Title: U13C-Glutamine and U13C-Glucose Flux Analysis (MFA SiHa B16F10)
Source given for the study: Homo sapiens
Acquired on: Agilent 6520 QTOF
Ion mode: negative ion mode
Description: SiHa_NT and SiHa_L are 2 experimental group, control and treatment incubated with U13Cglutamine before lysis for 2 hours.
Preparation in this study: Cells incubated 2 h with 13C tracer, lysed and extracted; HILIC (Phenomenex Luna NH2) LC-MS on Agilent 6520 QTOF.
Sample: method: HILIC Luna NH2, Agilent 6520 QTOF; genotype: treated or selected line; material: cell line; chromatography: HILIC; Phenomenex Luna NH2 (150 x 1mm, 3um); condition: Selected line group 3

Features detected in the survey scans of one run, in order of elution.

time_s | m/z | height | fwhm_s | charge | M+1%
1856 | 176.930 | 1.1e3 | 33 | - | -
1857 | 599.229 | 1.2e3 | 7 | - | -
1857 | 261.058 | 1.1e3 | 60 | - | -
1858 | 194.908 | 3.5e3 | 12 | - | -
1860 | 352.858 | 2.3e3 | 117 | - | -
1862 | 272.102 | 1.1e3 | 61 | - | -
1862 | 409.236 | 1.1e3 | 22 | - | -
1864 | 196.993 | 1.1e3 | 5 | - | -
1864 | 494.945 | 1.1e3 | 45 | - | -
1865 | 367.244 | 1.4e3 | 31 | - | -
1865 | 578.816 | 1.2e3 | 105 | - | -
1865 | 701.515 | 1.2e3 | 81 | - | -
1866 | 234.924 | 2.2e3 | 13 | - | -
1868 | 882.589 | 1.7e3 | 115 | - | -
1869 | 325.031 | 2.3e3 | 91 | 1 | 25
1871 | 845.616 | 1.1e3 | 31 | - | -
1872 | 194.935 | 2.9e3 | 22 | - | -
1873 | 196.908 | 1.1e3 | 18 | - | -
1875 | 406.161 | 1.7e3 | 85 | - | -
1876 | 465.146 | 1.3e3 | 5 | - | -
1876 | 822.585 | 1.3e3 | 139 | 1 | 49
1877 | 259.923 | 1.5e3 | 17 | - | -
1878 | 233.046 | 1.8e3 | 95 | - | -
1878 | 330.993 | 1.3e3 | 31 | - | -
1879 | 249.033 | 2.7e3 | 50 | - | -
1880 | 380.908 | 1.3e3 | 12 | - | -
1880 | 339.899 | 1.1e3 | 42 | - | -
1881 | 235.179 | 1.3e3 | 18 | - | -
1881 | 265.004 | 1.3e3 | 4 | - | -
1886 | 980.499 | 1.3e3 | 21 | - | -
1886 | 448.990 | 1.2e3 | 21 | - | -
1887 | 272.882 | 1.3e3 | 50 | - | -
1889 | 259.919 | 1.5e3 | 19 | - | -
1889 | 290.061 | 1.2e3 | 42 | - | -
1890 | 294.890 | 1.6e3 | 169 | - | -
1890 | 196.995 | 1.5e3 | 15 | - | -
1890 | 327.025 | 1.3e3 | 48 | - | -
1890 | 409.242 | 1.2e3 | 37 | - | -
1891 | 465.155 | 1.4e3 | 14 | - | -
1891 | 442.136 | 1.2e3 | 56 | - | -
1893 | 192.904 | 1.6e3 | 207 | - | -
1893 | 297.029 | 1.3e3 | 46 | - | -
1893 | 883.588 | 1.2e3 | 101 | 1 | 45
1895 | 727.532 | 1.4e3 | 82 | - | -
1895 | 254.908 | 1.1e3 | 50 | - | -
1895 | 120.035 | 1.1e3 | 33 | - | -
1895 | 330.990 | 1.1e3 | 13 | - | -
1896 | 288.914 | 1.4e3 | 10 | - | -
1896 | 334.143 | 1.3e3 | 50 | - | -
1898 | 806.988 | 1.4e3 | 61 | - | -
1898 | 318.149 | 1.3e3 | 91 | - | -
1900 | 345.013 | 1.2e3 | 60 | - | -
1901 | 902.525 | 2.7e3 | 84 | - | -
1901 | 850.612 | 2.2e3 | 84 | - | -
1901 | 291.100 | 1.5e3 | 57 | - | -
1901 | 209.069 | 1.5e3 | 171 | - | -
1901 | 196.903 | 1.2e3 | 20 | - | -
1904 | 457.832 | 1.1e3 | 55 | - | -
1906 | 210.926 | 3.2e3 | 112 | - | -
1906 | 195.034 | 1.6e3 | 110 | - | -
1906 | 235.181 | 1.3e3 | 39 | - | -
1907 | 465.150 | 1.3e3 | 21 | - | -
1911 | 443.131 | 1.6e3 | 113 | - | -
1911 | 261.057 | 1.3e3 | 20 | - | -
1911 | 168.963 | 1.2e3 | 46 | - | -
1911 | 980.490 | 1.2e3 | 21 | - | -
1912 | 903.527 | 1.5e3 | 92 | 1 | 50
1913 | 233.048 | 1.7e3 | 17 | - | -
1913 | 274.052 | 1.2e3 | 33 | - | -
1914 | 196.994 | 1.2e3 | 39 | - | -
1915 | 345.014 | 1.2e3 | 28 | - | -
1916 | 874.626 | 1.7e3 | 164 | 1 | 62
1916 | 982.991 | 1.1e3 | 7 | - | -
1917 | 194.936 | 2.8e3 | 13 | - | -
1917 | 263.101 | 1.1e3 | 32 | - | -
1921 | 448.988 | 1.3e3 | 39 | - | -
1922 | 730.565 | 2.0e3 | 106 | - | -
1922 | 120.037 | 1.3e3 | 17 | - | -
1924 | 312.985 | 1.6e3 | 27 | - | -
1924 | 727.529 | 1.3e3 | 70 | - | -
1924 | 288.911 | 1.3e3 | 42 | - | -
1924 | 202.054 | 1.2e3 | 82 | - | -
1924 | 286.102 | 1.2e3 | 62 | - | -
1925 | 261.059 | 1.2e3 | 41 | - | -
1926 | 214.914 | 1.1e3 | 137 | - | -
1927 | 850.611 | 1.8e3 | 48 | - | -
1929 | 234.923 | 2.3e3 | 120 | - | -
1929 | 406.159 | 1.7e3 | 144 | - | -
1930 | 395.869 | 2.8e3 | 89 | - | -
1931 | 233.045 | 1.9e3 | 4 | - | -
1931 | 293.892 | 1.8e3 | 93 | - | -
1933 | 465.154 | 1.4e3 | 6 | - | -
1933 | 882.584 | 1.1e3 | 14 | - | -
1934 | 259.921 | 1.3e3 | 47 | - | -
1936 | 291.101 | 1.4e3 | 21 | - | -
1937 | 173.077 | 1.3e3 | 13 | - | -
1940 | 409.238 | 1.1e3 | 27 | - | -
1941 | 465.154 | 1.2e3 | 7 | - | -
1941 | 818.586 | 1.2e3 | 93 | - | -
1943 | 249.030 | 2.3e3 | 10 | - | -
